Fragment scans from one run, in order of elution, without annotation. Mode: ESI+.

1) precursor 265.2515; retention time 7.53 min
| m/z | rel. int. |
|---|---|
| 265.2511 | 100 |
| 247.2417 | 48 |
| 149.1323 | 31 |
| 135.1167 | 40 |
| 123.1169 | 28 |
| 121.1012 | 40 |
| 109.1014 | 60 |
| 107.0857 | 31 |
| 97.1015 | 62 |
| 95.0859 | 98 |
| 93.0703 | 29 |
| 85.1016 | 29 |
| 83.0860 | 62 |
| 81.0704 | 73 |

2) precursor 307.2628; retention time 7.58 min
| m/z | rel. int. |
|---|---|
| 291.2675 | 31 |
| 289.2522 | 25 |
| 149.1324 | 22 |
| 137.1323 | 25 |
| 135.1166 | 29 |
| 123.1168 | 43 |
| 121.1012 | 33 |
| 111.1170 | 24 |
| 109.1014 | 76 |
| 107.0857 | 29 |
| 97.1015 | 52 |
| 95.0859 | 100 |
| 83.0860 | 55 |
| 81.0704 | 84 |

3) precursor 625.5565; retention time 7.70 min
| m/z | rel. int. |
|---|---|
| 625.5585 | 4 |
| 171.0136 | 8 |
| 135.0471 | 18 |
| 118.0407 | 3 |
| 118.0393 | 3 |
| 117.0368 | 100 |
| 109.1013 | 4 |
| 99.0264 | 7 |
| 96.9955 | 3 |
| 95.0859 | 7 |
| 95.0163 | 29 |
| 83.0861 | 4 |
| 81.0704 | 5 |
| 77.0059 | 4 |

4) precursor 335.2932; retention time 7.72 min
| m/z | rel. int. |
|---|---|
| 319.3048 | 32 |
| 137.1324 | 22 |
| 135.1168 | 28 |
| 133.1029 | 22 |
| 123.1169 | 42 |
| 121.1012 | 36 |
| 111.1171 | 23 |
| 109.1014 | 74 |
| 107.0858 | 25 |
| 97.1015 | 49 |
| 95.0859 | 100 |
| 93.0703 | 23 |
| 83.0861 | 53 |
| 81.0704 | 70 |

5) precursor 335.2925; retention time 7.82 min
| m/z | rel. int. |
|---|---|
| 335.2912 | 100 |
| 319.3049 | 15 |
| 289.2499 | 15 |
| 135.1167 | 12 |
| 133.1011 | 9 |
| 123.1169 | 16 |
| 121.1013 | 14 |
| 111.1183 | 10 |
| 109.1014 | 26 |
| 107.0858 | 9 |
| 97.1015 | 21 |
| 95.0859 | 32 |
| 83.0860 | 20 |
| 81.0704 | 26 |

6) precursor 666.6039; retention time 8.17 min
| m/z | rel. int. |
|---|---|
| 644.5892 | 5 |
| 643.5869 | 7 |
| 407.3002 | 3 |
| 392.3073 | 4 |
| 391.3052 | 12 |
| 173.0108 | 3 |
| 172.9930 | 2 |
| 172.0135 | 11 |
| 171.0137 | 100 |
| 156.0184 | 2 |
| 155.0188 | 21 |
| 153.0032 | 12 |

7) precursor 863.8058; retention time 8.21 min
| m/z | rel. int. |
|---|---|
| 863.8049 | 100 |
| 391.3054 | 3 |
| 173.0112 | 2 |
| 172.9930 | 2 |
| 172.0134 | 9 |
| 171.0137 | 86 |
| 156.9981 | 2 |
| 155.0188 | 20 |
| 153.0031 | 11 |
| 137.0081 | 2 |
| 95.0858 | 2 |
| 85.1016 | 2 |
| 81.0703 | 2 |

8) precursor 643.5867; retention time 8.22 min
| m/z | rel. int. |
|---|---|
| 643.5868 | 13 |
| 447.3467 | 2 |
| 407.2998 | 5 |
| 392.3073 | 6 |
| 391.3051 | 17 |
| 173.0108 | 4 |
| 172.0135 | 11 |
| 171.0137 | 100 |
| 156.9981 | 2 |
| 156.0182 | 2 |
| 155.0188 | 21 |
| 153.0031 | 12 |

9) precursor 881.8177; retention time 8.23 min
| m/z | rel. int. |
|---|---|
| 865.8087 | 21 |
| 864.8080 | 87 |
| 863.8051 | 100 |
| 391.3053 | 4 |
| 173.0110 | 2 |
| 172.0134 | 8 |
| 171.0137 | 87 |
| 156.9980 | 2 |
| 156.0184 | 2 |
| 155.0188 | 19 |
| 153.0031 | 10 |
| 95.0859 | 5 |
| 85.1016 | 3 |
| 81.0704 | 3 |

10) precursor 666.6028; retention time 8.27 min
| m/z | rel. int. |
|---|---|
| 644.5890 | 6 |
| 643.5866 | 9 |
| 447.3463 | 2 |
| 407.3000 | 4 |
| 392.3073 | 5 |
| 391.3051 | 14 |
| 173.0110 | 3 |
| 172.9930 | 2 |
| 172.0133 | 11 |
| 171.0136 | 100 |
| 156.0183 | 2 |
| 155.0188 | 21 |
| 153.0031 | 13 |

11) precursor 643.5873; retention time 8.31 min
| m/z | rel. int. |
|---|---|
| 643.5870 | 11 |
| 407.3004 | 4 |
| 392.3078 | 6 |
| 391.3054 | 17 |
| 173.0110 | 4 |
| 172.0136 | 11 |
| 171.0138 | 100 |
| 156.0185 | 2 |
| 155.0189 | 21 |
| 153.0032 | 12 |

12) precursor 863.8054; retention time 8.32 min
| m/z | rel. int. |
|---|---|
| 863.8049 | 96 |
| 391.3057 | 3 |
| 173.0110 | 2 |
| 172.9930 | 3 |
| 172.0134 | 10 |
| 171.0137 | 100 |
| 156.9981 | 3 |
| 156.0183 | 2 |
| 155.0188 | 22 |
| 153.0031 | 12 |
| 137.0081 | 2 |
| 95.0858 | 3 |
| 85.1016 | 2 |

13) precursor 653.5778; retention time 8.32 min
| m/z | rel. int. |
|---|---|
| 653.5712 | 70 |
| 597.5628 | 5 |
| 447.3469 | 4 |
| 186.0296 | 7 |
| 185.0294 | 60 |
| 171.0137 | 37 |
| 169.0345 | 15 |
| 167.0187 | 10 |
| 155.0188 | 9 |
| 153.0031 | 5 |
| 135.0471 | 15 |
| 117.0368 | 100 |
| 99.0264 | 6 |
| 95.0163 | 27 |

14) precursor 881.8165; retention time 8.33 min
| m/z | rel. int. |
|---|---|
| 865.8085 | 21 |
| 864.8080 | 92 |
| 863.8049 | 100 |
| 391.3051 | 4 |
| 172.0134 | 8 |
| 171.0137 | 84 |
| 156.9979 | 2 |
| 155.0188 | 18 |
| 153.0031 | 10 |
| 109.1012 | 2 |
| 95.0859 | 4 |
| 85.1016 | 3 |
| 83.0860 | 2 |
| 81.0704 | 3 |

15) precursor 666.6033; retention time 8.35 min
| m/z | rel. int. |
|---|---|
| 644.5892 | 6 |
| 643.5869 | 9 |
| 407.3003 | 4 |
| 392.3076 | 5 |
| 391.3053 | 15 |
| 173.0108 | 3 |
| 172.9929 | 2 |
| 172.0134 | 11 |
| 171.0137 | 100 |
| 156.0184 | 2 |
| 155.0188 | 22 |
| 153.0032 | 13 |

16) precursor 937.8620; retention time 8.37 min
| m/z | rel. int. |
|---|---|
| 937.8603 | 32 |
| 447.3466 | 4 |
| 248.9902 | 13 |
| 248.0118 | 6 |
| 247.0116 | 36 |
| 232.9961 | 27 |
| 230.9801 | 9 |
| 230.0013 | 16 |
| 229.0011 | 100 |
| 215.9853 | 6 |
| 214.9855 | 40 |
| 213.0063 | 29 |
| 198.9908 | 10 |
| 197.0114 | 14 |

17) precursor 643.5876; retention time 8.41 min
| m/z | rel. int. |
|---|---|
| 643.5867 | 12 |
| 447.3463 | 3 |
| 407.3000 | 4 |
| 392.3077 | 6 |
| 391.3054 | 16 |
| 173.0110 | 3 |
| 172.0135 | 11 |
| 171.0138 | 100 |
| 155.0189 | 22 |
| 153.0032 | 12 |

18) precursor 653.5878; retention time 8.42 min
| m/z | rel. int. |
|---|---|
| 185.0294 | 6 |
| 171.0137 | 4 |
| 135.0471 | 17 |
| 118.0367 | 4 |
| 117.0367 | 100 |
| 109.1013 | 3 |
| 99.0263 | 7 |
| 97.1015 | 3 |
| 96.9955 | 4 |
| 95.0859 | 6 |
| 95.0163 | 28 |
| 85.1016 | 4 |
| 81.0704 | 4 |
| 77.0059 | 4 |

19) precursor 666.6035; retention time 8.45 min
| m/z | rel. int. |
|---|---|
| 644.5891 | 6 |
| 643.5863 | 9 |
| 447.3460 | 2 |
| 407.3000 | 4 |
| 392.3071 | 5 |
| 391.3051 | 16 |
| 173.0107 | 3 |
| 172.9929 | 2 |
| 172.0133 | 11 |
| 171.0136 | 100 |
| 156.9979 | 2 |
| 156.0183 | 2 |
| 155.0187 | 22 |
| 153.0031 | 12 |

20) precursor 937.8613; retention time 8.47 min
| m/z | rel. int. |
|---|---|
| 937.8606 | 33 |
| 447.3463 | 4 |
| 248.9902 | 12 |
| 248.0120 | 5 |
| 247.0117 | 33 |
| 232.9961 | 25 |
| 230.9802 | 9 |
| 230.0013 | 14 |
| 229.0012 | 100 |
| 215.9856 | 6 |
| 214.9855 | 39 |
| 213.0063 | 27 |
| 198.9907 | 9 |
| 197.0115 | 14 |

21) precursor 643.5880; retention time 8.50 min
| m/z | rel. int. |
|---|---|
| 643.5869 | 12 |
| 447.3457 | 2 |
| 407.3004 | 5 |
| 392.3075 | 6 |
| 391.3052 | 17 |
| 173.0109 | 3 |
| 172.9931 | 2 |
| 172.0134 | 11 |
| 171.0137 | 100 |
| 156.0185 | 2 |
| 155.0188 | 21 |
| 153.0031 | 11 |

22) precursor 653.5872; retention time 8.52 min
| m/z | rel. int. |
|---|---|
| 185.0294 | 12 |
| 171.0137 | 9 |
| 169.0345 | 4 |
| 135.0471 | 17 |
| 118.0367 | 4 |
| 117.0368 | 100 |
| 109.1013 | 3 |
| 99.0264 | 7 |
| 96.9955 | 3 |
| 95.0859 | 5 |
| 95.0163 | 26 |
| 85.1016 | 3 |
| 81.0704 | 4 |
| 77.0059 | 4 |

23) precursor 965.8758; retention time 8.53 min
| m/z | rel. int. |
|---|---|
| 644.5896 | 12 |
| 643.5870 | 22 |
| 448.3351 | 3 |
| 447.3344 | 8 |
| 407.3003 | 4 |
| 392.3073 | 4 |
| 391.3055 | 13 |
| 229.0014 | 3 |
| 195.0502 | 6 |
| 185.0293 | 3 |
| 172.0161 | 9 |
| 171.0138 | 100 |
| 155.0189 | 17 |
| 153.0032 | 12 |

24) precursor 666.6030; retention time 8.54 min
| m/z | rel. int. |
|---|---|
| 644.5892 | 6 |
| 643.5867 | 9 |
| 407.3001 | 4 |
| 392.3073 | 6 |
| 391.3052 | 16 |
| 173.0110 | 3 |
| 172.9931 | 2 |
| 172.0134 | 10 |
| 171.0137 | 100 |
| 156.0184 | 2 |
| 155.0188 | 22 |
| 153.0032 | 12 |

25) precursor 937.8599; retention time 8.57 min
| m/z | rel. int. |
|---|---|
| 937.8601 | 33 |
| 447.3463 | 5 |
| 248.9902 | 13 |
| 248.0117 | 5 |
| 247.0115 | 38 |
| 232.9959 | 27 |
| 230.9799 | 9 |
| 230.0012 | 15 |
| 229.0011 | 100 |
| 215.9853 | 5 |
| 214.9854 | 41 |
| 213.0062 | 28 |
| 198.9907 | 11 |
| 197.0114 | 14 |

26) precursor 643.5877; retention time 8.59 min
| m/z | rel. int. |
|---|---|
| 643.5870 | 9 |
| 407.3000 | 3 |
| 392.3076 | 5 |
| 391.3052 | 14 |
| 173.0110 | 3 |
| 172.0135 | 12 |
| 171.0137 | 100 |
| 155.0188 | 21 |
| 153.0031 | 13 |

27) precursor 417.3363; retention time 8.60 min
| m/z | rel. int. |
|---|---|
| 417.3413 | 100 |
| 399.3248 | 43 |
| 381.3145 | 40 |
| 354.3230 | 37 |
| 353.3198 | 95 |
| 171.0137 | 36 |
| 159.1167 | 43 |
| 147.1167 | 39 |
| 145.1011 | 47 |
| 123.1169 | 30 |
| 109.1013 | 39 |
| 95.0859 | 66 |
| 83.0860 | 27 |
| 81.0704 | 40 |

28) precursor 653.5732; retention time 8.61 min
| m/z | rel. int. |
|---|---|
| 653.5712 | 100 |
| 201.2403 | 3 |
| 200.2370 | 11 |
| 186.0294 | 9 |
| 185.0294 | 73 |
| 172.0136 | 5 |
| 171.0137 | 45 |
| 169.0345 | 18 |
| 167.0187 | 12 |
| 155.0188 | 10 |
| 153.0032 | 5 |
| 135.0472 | 5 |
| 117.0368 | 32 |
| 95.0163 | 10 |

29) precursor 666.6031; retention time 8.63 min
| m/z | rel. int. |
|---|---|
| 644.5889 | 5 |
| 643.5866 | 8 |
| 407.3000 | 3 |
| 392.3073 | 4 |
| 391.3051 | 12 |
| 173.0107 | 3 |
| 172.9930 | 2 |
| 172.0134 | 11 |
| 171.0137 | 100 |
| 156.9980 | 2 |
| 156.0184 | 2 |
| 155.0188 | 22 |
| 153.0031 | 12 |

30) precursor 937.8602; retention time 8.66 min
| m/z | rel. int. |
|---|---|
| 937.8607 | 44 |
| 447.3463 | 5 |
| 248.9904 | 12 |
| 248.0123 | 6 |
| 247.0116 | 37 |
| 232.9961 | 28 |
| 230.9797 | 9 |
| 230.0013 | 14 |
| 229.0012 | 100 |
| 215.9854 | 5 |
| 214.9855 | 39 |
| 213.0063 | 27 |
| 198.9909 | 10 |
| 197.0114 | 15 |

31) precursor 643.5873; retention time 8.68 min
| m/z | rel. int. |
|---|---|
| 643.5871 | 12 |
| 447.3470 | 2 |
| 407.3003 | 5 |
| 392.3077 | 6 |
| 391.3052 | 17 |
| 173.0110 | 3 |
| 172.0135 | 10 |
| 171.0138 | 100 |
| 156.0185 | 2 |
| 155.0188 | 21 |
| 153.0032 | 13 |

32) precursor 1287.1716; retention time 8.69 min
| m/z | rel. int. |
|---|---|
| 938.8634 | 10 |
| 937.8589 | 8 |
| 645.5880 | 6 |
| 644.5898 | 22 |
| 643.5869 | 29 |
| 392.3076 | 5 |
| 391.3053 | 15 |
| 254.9624 | 5 |
| 229.0011 | 14 |
| 214.9856 | 6 |
| 172.0163 | 14 |
| 171.0137 | 100 |
| 155.0188 | 22 |
| 153.0032 | 12 |

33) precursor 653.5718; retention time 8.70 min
| m/z | rel. int. |
|---|---|
| 653.5709 | 100 |
| 270.3141 | 3 |
| 200.2367 | 5 |
| 186.0294 | 10 |
| 185.0294 | 87 |
| 172.0135 | 6 |
| 171.0138 | 59 |
| 169.0346 | 23 |
| 167.0188 | 13 |
| 155.0189 | 12 |
| 153.0031 | 6 |
| 151.0238 | 3 |
| 117.0368 | 13 |
| 95.0163 | 5 |

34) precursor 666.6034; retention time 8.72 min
| m/z | rel. int. |
|---|---|
| 644.5892 | 7 |
| 643.5867 | 10 |
| 407.3000 | 4 |
| 392.3073 | 6 |
| 391.3051 | 16 |
| 173.0110 | 3 |
| 172.9930 | 2 |
| 172.0134 | 11 |
| 171.0137 | 100 |
| 156.0184 | 2 |
| 155.0188 | 21 |
| 153.0031 | 12 |

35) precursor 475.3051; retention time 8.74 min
| m/z | rel. int. |
|---|---|
| 447.3459 | 5 |
| 420.2472 | 4 |
| 419.2339 | 13 |
| 364.1750 | 25 |
| 363.1714 | 97 |
| 363.1294 | 4 |
| 363.1074 | 3 |
| 308.1122 | 16 |
| 307.1088 | 79 |
| 252.0499 | 15 |
| 251.0465 | 100 |
| 200.2369 | 11 |
| 171.0139 | 21 |
| 155.0191 | 4 |

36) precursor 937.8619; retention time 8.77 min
| m/z | rel. int. |
|---|---|
| 937.8611 | 32 |
| 248.9904 | 13 |
| 248.0122 | 6 |
| 247.0116 | 34 |
| 233.9954 | 4 |
| 232.9961 | 25 |
| 230.9797 | 9 |
| 230.0012 | 14 |
| 229.0012 | 100 |
| 215.9854 | 5 |
| 214.9855 | 38 |
| 213.0063 | 28 |
| 198.9906 | 9 |
| 197.0116 | 15 |

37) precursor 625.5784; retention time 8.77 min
| m/z | rel. int. |
|---|---|
| 447.3475 | 2 |
| 407.3007 | 4 |
| 392.3078 | 5 |
| 391.3054 | 14 |
| 173.0135 | 3 |
| 172.0164 | 11 |
| 171.0138 | 100 |
| 157.0003 | 2 |
| 156.0208 | 2 |
| 155.0189 | 22 |
| 153.0032 | 12 |

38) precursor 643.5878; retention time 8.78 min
| m/z | rel. int. |
|---|---|
| 643.5869 | 13 |
| 447.3454 | 2 |
| 407.3004 | 4 |
| 392.3077 | 6 |
| 391.3054 | 17 |
| 173.0110 | 3 |
| 172.0135 | 10 |
| 171.0138 | 100 |
| 156.0186 | 2 |
| 155.0189 | 21 |
| 153.0033 | 12 |

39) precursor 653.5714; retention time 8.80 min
| m/z | rel. int. |
|---|---|
| 653.5710 | 100 |
| 312.2972 | 3 |
| 311.2940 | 18 |
| 200.2373 | 3 |
| 186.0295 | 10 |
| 185.0295 | 79 |
| 172.0133 | 6 |
| 171.0138 | 49 |
| 169.0346 | 21 |
| 167.0189 | 12 |
| 155.0189 | 13 |
| 153.0033 | 6 |
| 117.0368 | 6 |
| 95.0162 | 3 |

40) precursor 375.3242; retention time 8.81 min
| m/z | rel. int. |
|---|---|
| 375.3237 | 100 |
| 359.3378 | 4 |
| 357.3153 | 4 |
| 331.3034 | 30 |
| 149.0255 | 44 |
| 135.1188 | 6 |
| 123.1187 | 6 |
| 121.1030 | 5 |
| 110.0618 | 5 |
| 109.1030 | 8 |
| 97.1028 | 7 |
| 95.0871 | 9 |
| 83.0870 | 5 |
| 81.0714 | 7 |

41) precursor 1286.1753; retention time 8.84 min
| m/z | rel. int. |
|---|---|
| 938.8593 | 6 |
| 937.8630 | 10 |
| 644.5895 | 13 |
| 643.5869 | 26 |
| 407.3007 | 4 |
| 391.3055 | 15 |
| 254.9633 | 5 |
| 229.0011 | 13 |
| 214.9855 | 6 |
| 172.0165 | 7 |
| 171.0138 | 100 |
| 155.0189 | 20 |
| 153.0054 | 12 |
| 103.0758 | 6 |

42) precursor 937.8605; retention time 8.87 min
| m/z | rel. int. |
|---|---|
| 937.8610 | 33 |
| 248.9904 | 12 |
| 248.0118 | 5 |
| 247.0117 | 34 |
| 233.9962 | 4 |
| 232.9961 | 25 |
| 230.9799 | 9 |
| 230.0014 | 15 |
| 229.0012 | 100 |
| 215.9852 | 7 |
| 214.9855 | 41 |
| 213.0063 | 27 |
| 198.9910 | 10 |
| 197.0115 | 15 |

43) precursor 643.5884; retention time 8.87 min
| m/z | rel. int. |
|---|---|
| 643.5871 | 12 |
| 407.3010 | 4 |
| 392.3082 | 5 |
| 391.3055 | 15 |
| 200.2372 | 5 |
| 173.0110 | 3 |
| 172.9932 | 3 |
| 172.0137 | 11 |
| 171.0138 | 100 |
| 156.9979 | 2 |
| 156.0187 | 2 |
| 155.0189 | 22 |
| 153.0032 | 12 |

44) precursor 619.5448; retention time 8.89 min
| m/z | rel. int. |
|---|---|
| 619.5448 | 100 |
| 598.5657 | 16 |
| 597.5630 | 69 |
| 345.2820 | 4 |
| 310.3100 | 14 |
| 200.2400 | 4 |
| 131.0888 | 7 |
| 117.0733 | 8 |
| 117.0369 | 4 |
| 95.0858 | 3 |
| 95.0163 | 13 |
| 93.0370 | 8 |
| 79.0216 | 6 |
| 75.0274 | 3 |

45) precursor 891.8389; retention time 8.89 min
| m/z | rel. int. |
|---|---|
| 891.8369 | 100 |
| 391.3050 | 3 |
| 173.0108 | 2 |
| 172.9930 | 3 |
| 172.0134 | 9 |
| 171.0137 | 93 |
| 156.9982 | 3 |
| 156.0184 | 2 |
| 155.0188 | 21 |
| 153.0031 | 11 |
| 137.0082 | 2 |
| 95.0859 | 3 |
| 85.1017 | 3 |

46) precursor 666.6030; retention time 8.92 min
| m/z | rel. int. |
|---|---|
| 644.5895 | 7 |
| 643.5870 | 11 |
| 447.3465 | 2 |
| 407.3002 | 5 |
| 392.3076 | 6 |
| 391.3054 | 18 |
| 173.0109 | 3 |
| 172.0135 | 11 |
| 171.0138 | 100 |
| 156.0185 | 2 |
| 155.0189 | 22 |
| 153.0032 | 12 |

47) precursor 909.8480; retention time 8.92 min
| m/z | rel. int. |
|---|---|
| 893.8405 | 20 |
| 892.8392 | 91 |
| 891.8364 | 100 |
| 391.3064 | 3 |
| 172.9929 | 2 |
| 172.0133 | 9 |
| 171.0137 | 85 |
| 156.9982 | 2 |
| 155.0188 | 18 |
| 153.0031 | 10 |
| 95.0859 | 4 |
| 85.1016 | 3 |
| 81.0704 | 3 |

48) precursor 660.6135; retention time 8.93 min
| m/z | rel. int. |
|---|---|
| 645.5894 | 4 |
| 644.5898 | 15 |
| 643.5871 | 26 |
| 447.3469 | 3 |
| 407.3009 | 3 |
| 392.3076 | 5 |
| 391.3055 | 15 |
| 173.0110 | 3 |
| 172.0136 | 10 |
| 171.0138 | 100 |
| 156.0185 | 2 |
| 155.0189 | 21 |
| 153.0033 | 12 |

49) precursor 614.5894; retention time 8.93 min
| m/z | rel. int. |
|---|---|
| 599.5657 | 11 |
| 598.5662 | 56 |
| 597.5632 | 100 |
| 345.2817 | 7 |
| 330.3186 | 10 |
| 271.3186 | 9 |
| 270.3152 | 64 |
| 200.2372 | 7 |
| 131.0887 | 10 |
| 117.0732 | 10 |
| 117.0368 | 7 |
| 95.0163 | 18 |
| 93.0371 | 8 |
| 79.0216 | 6 |

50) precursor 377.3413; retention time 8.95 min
| m/z | rel. int. |
|---|---|
| 377.3456 | 100 |
| 359.3312 | 15 |
| 149.0232 | 27 |
| 137.1324 | 17 |
| 135.1169 | 17 |
| 123.1169 | 28 |
| 121.1012 | 17 |
| 109.1014 | 33 |
| 107.0858 | 16 |
| 97.1015 | 29 |
| 95.0859 | 39 |
| 85.1017 | 17 |
| 83.0860 | 27 |
| 81.0704 | 30 |

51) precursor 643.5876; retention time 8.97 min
| m/z | rel. int. |
|---|---|
| 643.5872 | 14 |
| 447.3469 | 2 |
| 407.3010 | 4 |
| 392.3075 | 7 |
| 391.3055 | 16 |
| 270.3161 | 3 |
| 200.2404 | 2 |
| 173.0134 | 4 |
| 172.9959 | 3 |
| 172.0164 | 11 |
| 171.0139 | 100 |
| 155.0189 | 21 |
| 153.0032 | 11 |
| 130.1595 | 2 |

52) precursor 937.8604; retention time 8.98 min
| m/z | rel. int. |
|---|---|
| 937.8604 | 36 |
| 447.3459 | 5 |
| 248.9903 | 11 |
| 248.0120 | 5 |
| 247.0116 | 35 |
| 232.9962 | 27 |
| 230.9797 | 9 |
| 230.0012 | 16 |
| 229.0012 | 100 |
| 215.9853 | 7 |
| 214.9855 | 41 |
| 213.0063 | 27 |
| 198.9908 | 10 |
| 197.0116 | 15 |

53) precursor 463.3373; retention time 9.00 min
| m/z | rel. int. |
|---|---|
| 419.3184 | 26 |
| 418.3344 | 23 |
| 417.3405 | 57 |
| 377.2192 | 55 |
| 359.2088 | 100 |
| 358.2115 | 33 |
| 357.2080 | 35 |
| 341.1984 | 34 |
| 203.0213 | 20 |
| 200.2373 | 23 |
| 189.0054 | 50 |
| 177.0057 | 22 |
| 174.9899 | 32 |
| 173.0106 | 25 |

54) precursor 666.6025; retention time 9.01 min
| m/z | rel. int. |
|---|---|
| 644.5893 | 7 |
| 643.5873 | 10 |
| 447.3464 | 2 |
| 407.3002 | 4 |
| 392.3078 | 6 |
| 391.3054 | 16 |
| 173.0134 | 3 |
| 172.0161 | 10 |
| 171.0138 | 100 |
| 156.0187 | 2 |
| 155.0189 | 22 |
| 153.0032 | 11 |

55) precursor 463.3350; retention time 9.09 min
| m/z | rel. int. |
|---|---|
| 418.3436 | 27 |
| 417.3407 | 100 |
| 377.2193 | 53 |
| 359.2086 | 88 |
| 358.2114 | 37 |
| 357.2080 | 41 |
| 341.1992 | 41 |
| 189.0060 | 45 |
| 177.0085 | 25 |
| 174.9926 | 37 |
| 173.0131 | 27 |
| 133.0877 | 23 |
| 95.0869 | 24 |
| 89.0602 | 33 |

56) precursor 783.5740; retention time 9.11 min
| m/z | rel. int. |
|---|---|
| 414.2691 | 14 |
| 413.2657 | 41 |
| 395.3103 | 2 |
| 394.3005 | 27 |
| 393.2970 | 100 |
| 301.1404 | 5 |
| 200.2402 | 3 |
| 103.0757 | 2 |

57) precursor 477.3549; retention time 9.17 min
| m/z | rel. int. |
|---|---|
| 477.3482 | 100 |
| 433.3365 | 16 |
| 432.3506 | 29 |
| 431.3481 | 100 |
| 404.2427 | 14 |
| 403.2399 | 16 |
| 348.1801 | 37 |
| 347.1764 | 46 |
| 292.1177 | 19 |
| 291.1139 | 27 |
| 235.0555 | 22 |
| 95.0867 | 9 |
| 87.0922 | 28 |
| 81.0711 | 8 |

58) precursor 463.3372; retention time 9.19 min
| m/z | rel. int. |
|---|---|
| 418.3356 | 37 |
| 417.3321 | 100 |
| 395.3589 | 11 |
| 377.2182 | 20 |
| 375.2236 | 7 |
| 359.2079 | 26 |
| 358.2134 | 12 |
| 357.2136 | 9 |
| 200.2393 | 8 |
| 189.0084 | 10 |
| 173.0126 | 8 |
| 109.1027 | 8 |
| 95.0867 | 11 |
| 81.0712 | 9 |

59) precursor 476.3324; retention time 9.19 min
| m/z | rel. int. |
|---|---|
| 460.3062 | 6 |
| 459.3006 | 12 |
| 432.3508 | 6 |
| 431.3478 | 35 |
| 404.2426 | 12 |
| 403.2391 | 41 |
| 348.1801 | 30 |
| 347.1765 | 100 |
| 292.1171 | 11 |
| 291.1139 | 61 |
| 236.0556 | 4 |
| 235.0514 | 35 |
| 200.2370 | 8 |
| 87.0922 | 5 |

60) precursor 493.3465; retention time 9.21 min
| m/z | rel. int. |
|---|---|
| 477.4020 | 11 |
| 449.3651 | 12 |
| 448.3563 | 40 |
| 447.3527 | 100 |
| 381.8076 | 17 |
| 336.8076 | 17 |
| 318.7958 | 9 |
| 130.1599 | 8 |
| 123.1179 | 5 |
| 121.1021 | 4 |
| 109.1025 | 14 |
| 95.0870 | 12 |
| 83.0866 | 5 |
| 81.0712 | 15 |

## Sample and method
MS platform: Q Exactive
Preparation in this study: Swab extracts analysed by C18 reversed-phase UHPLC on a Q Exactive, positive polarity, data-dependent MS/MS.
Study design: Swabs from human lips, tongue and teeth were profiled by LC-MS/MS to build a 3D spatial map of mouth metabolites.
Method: C18 RP-UHPLC, Q Exactive, positive mode
Run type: standard
Title: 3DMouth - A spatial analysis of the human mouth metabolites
